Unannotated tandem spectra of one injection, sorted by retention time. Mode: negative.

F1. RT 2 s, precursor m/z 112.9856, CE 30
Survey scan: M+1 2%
50.0903(41.2);69.2886(100.0);89.7038(49.0);97.4406(57.6)

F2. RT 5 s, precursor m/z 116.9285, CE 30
60.8745(100.0);77.5221(98.0);81.4601(92.2);107.6009(98.8)

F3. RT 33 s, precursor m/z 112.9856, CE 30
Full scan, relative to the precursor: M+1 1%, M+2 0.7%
52.1602(40.8);69.2894(100.0);75.6218(40.9);91.2305(34.4)

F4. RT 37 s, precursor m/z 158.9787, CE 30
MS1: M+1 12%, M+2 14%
102.9886(45.4);130.9835(100.0);131.9844(6.8)

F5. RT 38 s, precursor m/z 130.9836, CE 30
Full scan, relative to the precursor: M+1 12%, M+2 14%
51.4238(44.8);69.4807(100.0);73.9873(40.6);97.4362(44.4)

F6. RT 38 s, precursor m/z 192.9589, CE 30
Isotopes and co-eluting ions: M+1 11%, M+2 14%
61.9883(100.0);164.9638(81.1);165.9644(5.9);192.9587(19.6)

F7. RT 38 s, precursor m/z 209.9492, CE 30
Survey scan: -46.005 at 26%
61.9884(100.0);102.9296(30.6);164.9457(55.2);204.0947(31.8);
209.9496(62.4)

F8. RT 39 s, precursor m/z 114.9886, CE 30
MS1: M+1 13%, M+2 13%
56.7082(37.1);68.6962(90.9);68.7001(77.5);90.3875(37.5);
97.4390(100.0);105.8916(39.9)

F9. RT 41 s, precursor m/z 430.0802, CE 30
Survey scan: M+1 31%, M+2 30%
130.9836(31.2);158.9783(31.7);160.0098(4.5);216.1362(4.0);
242.0994(25.2);270.0945(70.7);271.0969(6.4);284.1109(10.0);
338.0694(4.4);384.0750(100.0);384.1340(4.6);384.2098(16.7);
385.0752(11.5)

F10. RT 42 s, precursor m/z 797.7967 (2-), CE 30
113.0356(13.8);119.0338(4.7);125.0244(18.8);179.0428(10.3);
179.0560(6.5);196.0727(28.1);214.0834(20.7);545.1740(4.4);
765.7881(5.2);774.7930(100.0);775.2941(77.7);775.7957(20.2)

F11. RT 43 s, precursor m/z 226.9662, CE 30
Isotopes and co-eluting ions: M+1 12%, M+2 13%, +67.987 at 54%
102.9886(10.4);130.9835(93.3);131.9845(5.1);158.9784(100.0);
159.9798(5.5)

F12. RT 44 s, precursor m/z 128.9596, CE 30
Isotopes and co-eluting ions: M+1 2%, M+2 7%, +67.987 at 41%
54.6285(16.4);65.6439(15.4);68.0735(18.8);68.1503(100.0);
68.8072(16.0);97.4412(35.7);119.4091(15.5)

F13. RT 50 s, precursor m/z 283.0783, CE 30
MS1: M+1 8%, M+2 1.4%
61.9883(100.0)

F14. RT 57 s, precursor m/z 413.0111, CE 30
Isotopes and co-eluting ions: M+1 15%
73.0295(10.0);96.9601(4.9);117.0193(100.0);257.0280(35.8);
294.9826(8.4)

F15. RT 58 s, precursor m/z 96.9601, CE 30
78.9590(27.6);79.9573(4.3);96.9600(100.0)

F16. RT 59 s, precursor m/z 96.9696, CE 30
78.9590(100.0);79.9573(15.7)

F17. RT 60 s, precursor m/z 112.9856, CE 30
70.3684(56.3);70.4058(100.0);73.5062(54.6);89.0551(57.7);
102.1241(57.2)

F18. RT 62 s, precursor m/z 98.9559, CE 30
55.0189(6.9);71.0136(4.5);80.9631(4.0);81.9532(4.5);
98.9558(100.0)

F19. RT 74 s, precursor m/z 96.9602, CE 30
78.9591(56.1);79.9575(4.0);96.9601(100.0)

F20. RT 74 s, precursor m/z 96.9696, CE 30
78.9591(100.0);79.9574(7.4)

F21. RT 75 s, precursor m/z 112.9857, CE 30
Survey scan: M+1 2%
55.4488(86.3);62.0755(86.8);72.0707(100.0);77.5837(91.4)

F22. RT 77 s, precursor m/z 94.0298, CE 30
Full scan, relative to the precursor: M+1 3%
66.0349(8.9);94.0298(100.0)

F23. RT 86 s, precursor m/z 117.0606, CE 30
56.1951(93.3);75.7273(100.0);114.6923(90.8)

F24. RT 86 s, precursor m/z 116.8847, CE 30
70.6147(100.0);73.0281(76.1);75.7757(63.7);97.4383(68.7)

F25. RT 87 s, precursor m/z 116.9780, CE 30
52.1626(86.6);52.2708(82.1);61.8781(89.8);73.2687(81.9);
84.9443(93.2);95.6543(100.0);101.0136(99.0);115.3873(82.5)

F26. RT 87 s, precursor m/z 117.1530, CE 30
68.6303(100.0);94.4997(23.5);96.4751(24.7);97.4404(52.7)

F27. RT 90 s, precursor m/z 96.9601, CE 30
68.2047(1.8);78.9590(22.6);79.9573(4.1);96.9600(100.0)

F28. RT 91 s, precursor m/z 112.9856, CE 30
57.2420(39.0);69.3014(38.0);69.3430(100.0);87.5065(44.0);
89.5438(47.2);97.4401(53.6);104.2237(48.3)

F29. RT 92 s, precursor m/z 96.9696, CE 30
78.9591(100.0);79.9574(11.4)

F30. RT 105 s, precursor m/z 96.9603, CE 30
78.9591(78.2);79.9573(3.8);96.9601(100.0)

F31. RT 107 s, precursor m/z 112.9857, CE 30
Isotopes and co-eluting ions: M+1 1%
54.9132(97.3);58.0421(100.0);60.0869(90.2);93.8687(76.2)

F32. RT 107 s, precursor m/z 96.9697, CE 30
78.9591(100.0);79.9574(5.3);96.9692(17.9)

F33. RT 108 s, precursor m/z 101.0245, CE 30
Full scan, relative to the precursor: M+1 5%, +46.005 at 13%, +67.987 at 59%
96.0783(100.0)

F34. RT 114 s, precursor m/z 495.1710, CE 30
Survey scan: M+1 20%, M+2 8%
61.9884(100.0)

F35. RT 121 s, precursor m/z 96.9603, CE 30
78.9591(90.0);79.9573(3.6);96.9601(100.0)

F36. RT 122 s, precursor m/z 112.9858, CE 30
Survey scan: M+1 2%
52.8576(99.6);54.6944(84.9);57.6441(87.6);61.0836(92.0);
65.2770(100.0);89.6193(84.4)

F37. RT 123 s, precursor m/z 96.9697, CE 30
78.9591(100.0);96.9692(15.1)

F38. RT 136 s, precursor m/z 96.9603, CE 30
78.9592(100.0);79.9576(4.3);96.9602(99.0)

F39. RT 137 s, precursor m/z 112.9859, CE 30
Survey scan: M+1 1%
56.1599(89.9);72.0735(100.0)

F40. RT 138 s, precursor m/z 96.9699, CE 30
78.9592(100.0);79.9575(4.7);96.9694(16.7)

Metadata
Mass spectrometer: Thermo Scientific Q Exactive Plus
